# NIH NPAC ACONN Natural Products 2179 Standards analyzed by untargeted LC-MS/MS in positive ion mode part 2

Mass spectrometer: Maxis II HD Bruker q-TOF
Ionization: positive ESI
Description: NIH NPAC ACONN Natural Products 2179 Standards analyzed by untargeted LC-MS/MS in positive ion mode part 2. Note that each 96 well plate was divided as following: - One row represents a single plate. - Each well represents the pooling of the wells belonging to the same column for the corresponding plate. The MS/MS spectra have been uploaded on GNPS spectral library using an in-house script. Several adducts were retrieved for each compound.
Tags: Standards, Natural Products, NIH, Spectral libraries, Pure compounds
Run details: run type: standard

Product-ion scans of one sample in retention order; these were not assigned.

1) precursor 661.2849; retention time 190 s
<437.3422, 1.00> | <289.1759, 0.99> | <157.1045, 0.84> | <189.0040, 0.71> | <455.3540, 0.69> |
<95.0860, 0.58> | <103.0552, 0.56> | <201.1340, 0.56> | <377.0444, 0.54> | <249.0329, 0.52> |
<335.0288, 0.48> | <231.0217, 0.46> | <237.0303, 0.45> | <177.0138, 0.44> | <109.0985, 0.43> |
<107.0874, 0.41> | <135.1209, 0.40> | <279.0384, 0.40> | <173.0989, 0.39> | <215.1430, 0.39> |
<354.2024, 0.39> | <407.3328, 0.38>

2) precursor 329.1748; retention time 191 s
<329.1703, 1.00> | <170.9149, 0.07> | <185.0695, 0.06> | <159.1185, 0.06> | <207.0869, 0.05> |
<327.1119, 0.05> | <234.0665, 0.05> | <116.0042, 0.05> | <79.0207, 0.05> | <295.0587, 0.04> |
<190.9686, 0.04> | <191.9102, 0.04> | <212.0795, 0.04> | <250.9255, 0.04> | <279.1619, 0.03> |
<179.1448, 0.03> | <243.0888, 0.03> | <173.0839, 0.03> | <124.0891, 0.03> | <316.0665, 0.03> |
<190.9206, 0.03> | <248.9260, 0.02>

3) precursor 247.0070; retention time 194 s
<159.0066, 1.00> | <187.0021, 0.97> | <186.9287, 0.85> | <171.9039, 0.72> | <143.0116, 0.67> |
<153.8939, 0.42> | <143.9833, 0.41> | <168.9927, 0.37> | <140.9982, 0.29> | <124.9994, 0.28> |
<90.9033, 0.22> | <168.9196, 0.20> | <204.9397, 0.16> | <189.9154, 0.15> | <108.9134, 0.15> |
<188.9285, 0.12> | <125.9710, 0.10> | <126.9272, 0.08> | <118.9112, 0.08> | <123.9790, 0.07> |
<148.1104, 0.06> | <171.9802, 0.06>

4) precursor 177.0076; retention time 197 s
<95.0095, 1.00> | <104.0142, 0.46> | <86.0024, 0.34> | <116.0057, 0.30> | <96.0067, 0.28> |
<117.0036, 0.20> | <86.9923, 0.16> | <125.0113, 0.14> | <126.0088, 0.12> | <147.0057, 0.11> |
<107.0022, 0.09> | <97.0064, 0.09> | <87.9969, 0.07> | <108.9973, 0.07> | <91.0552, 0.07> |
<146.0071, 0.07> | <117.9999, 0.07> | <105.0120, 0.06> | <77.9890, 0.04> | <97.9998, 0.04> |
<107.9972, 0.03> | <102.9527, 0.03>

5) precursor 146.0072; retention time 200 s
<95.0101, 1.00> | <86.9911, 0.34> | <95.9994, 0.33> | <134.9189, 0.21> | <90.9472, 0.13> |
<108.9561, 0.12> | <104.0135, 0.10> | <102.9548, 0.10> | <136.9188, 0.09> | <116.9074, 0.08> |
<72.9381, 0.08> | <86.0100, 0.08> | <125.0109, 0.08> | <71.9593, 0.07> | <107.0024, 0.07> |
<70.9557, 0.07> | <106.9197, 0.06> | <126.9689, 0.06> | <88.9690, 0.06> | <89.9246, 0.06> |
<78.0129, 0.06> | <116.0035, 0.06>

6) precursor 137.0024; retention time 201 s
<95.0088, 1.00> | <86.9917, 0.90> | <95.9984, 0.72> | <104.0137, 0.47> | <86.0036, 0.42> |
<77.9872, 0.29> | <116.0074, 0.13> | <87.9993, 0.12> | <97.0053, 0.09> | <102.9539, 0.08> |
<76.9956, 0.07> | <78.9926, 0.05> | <105.0100, 0.04> | <116.9976, 0.04> | <78.0470, 0.04> |
<87.9248, 0.03> | <88.9786, 0.03> | <109.9875, 0.03> | <74.0111, 0.03> | <118.0010, 0.03> |
<125.0111, 0.02> | <72.9915, 0.02>

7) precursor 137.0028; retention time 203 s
<95.0090, 1.00> | <86.9919, 0.72> | <95.9984, 0.69> | <104.0154, 0.41> | <86.0017, 0.28> |
<77.9892, 0.19> | <97.0047, 0.12> | <76.9962, 0.10> | <116.0067, 0.08> | <109.9872, 0.06> |
<74.9751, 0.05> | <107.9924, 0.05> | <102.9525, 0.04> | <88.9895, 0.04> | <86.0939, 0.04> |
<80.0084, 0.04> | <120.9739, 0.04> | <107.9485, 0.03> | <95.0470, 0.03> | <87.9857, 0.03> |
<125.0096, 0.03> | <105.0003, 0.03>

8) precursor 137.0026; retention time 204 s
<95.0089, 1.00> | <95.9981, 0.92> | <86.9925, 0.83> | <104.0137, 0.51> | <86.0028, 0.28> |
<77.9838, 0.22> | <116.0056, 0.22> | <97.0000, 0.16> | <125.0112, 0.11> | <101.9963, 0.06> |
<116.9899, 0.05> | <76.0823, 0.05> | <107.9894, 0.04> | <89.9957, 0.04> | <118.9476, 0.04> |
<86.9696, 0.04> | <87.9963, 0.04> | <78.8881, 0.04> | <86.0405, 0.04> | <78.0094, 0.04> |
<87.9281, 0.03> | <76.9991, 0.03>

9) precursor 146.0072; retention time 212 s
<95.9975, 1.00> | <95.0090, 0.89> | <77.9862, 0.44> | <90.9478, 0.32> | <125.0101, 0.27> |
<70.9608, 0.25> | <87.9964, 0.25> | <104.0126, 0.23> | <96.9970, 0.23> | <72.9355, 0.22> |
<108.0115, 0.21> | <86.9926, 0.21> | <85.9853, 0.20> | <116.8976, 0.20> | <118.0835, 0.18> |
<88.9672, 0.17> | <108.9561, 0.15> | <87.9261, 0.14> | <105.9369, 0.13> | <104.0372, 0.11> |
<91.9566, 0.08>

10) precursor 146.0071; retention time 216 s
<95.0095, 1.00> | <134.9208, 0.96> | <96.0033, 0.86> | <116.0087, 0.83> | <86.0024, 0.53> |
<86.9867, 0.44> | <77.9844, 0.41> | <106.9822, 0.40> | <104.0144, 0.30> | <101.9484, 0.27> |
<107.9881, 0.23> | <107.0012, 0.20> | <98.9605, 0.14> | <72.9371, 0.12>

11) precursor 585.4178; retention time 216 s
<293.2120, 1.00> | <275.2023, 0.63> | <294.2135, 0.11> | <276.2062, 0.10> | <131.0854, 0.10> |
<93.0697, 0.07> | <109.0661, 0.06> | <159.1184, 0.06> | <219.1399, 0.06> | <105.0682, 0.05> |
<135.0854, 0.05> | <149.1323, 0.04> | <173.1327, 0.04> | <133.1028, 0.04> | <465.1661, 0.04> |
<233.1529, 0.04> | <145.1042, 0.03> | <147.0830, 0.03> | <149.0946, 0.03> | <157.1035, 0.03> |
<191.1432, 0.03> | <201.1339, 0.02>

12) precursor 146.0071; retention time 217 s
<95.0095, 1.00> | <86.9927, 0.57> | <96.0007, 0.40> | <77.9868, 0.30> | <104.0124, 0.28> |
<76.9973, 0.22> | <97.0051, 0.18> | <99.0044, 0.17> | <134.9205, 0.13> | <88.9629, 0.12> |
<87.9996, 0.12> | <86.0016, 0.11> | <73.9375, 0.10> | <142.9498, 0.09> | <74.9550, 0.09> |
<124.9925, 0.09> | <90.9416, 0.08> | <123.9458, 0.07> | <87.9345, 0.07> | <107.9258, 0.07> |
<118.9062, 0.06> | <94.8905, 0.06>
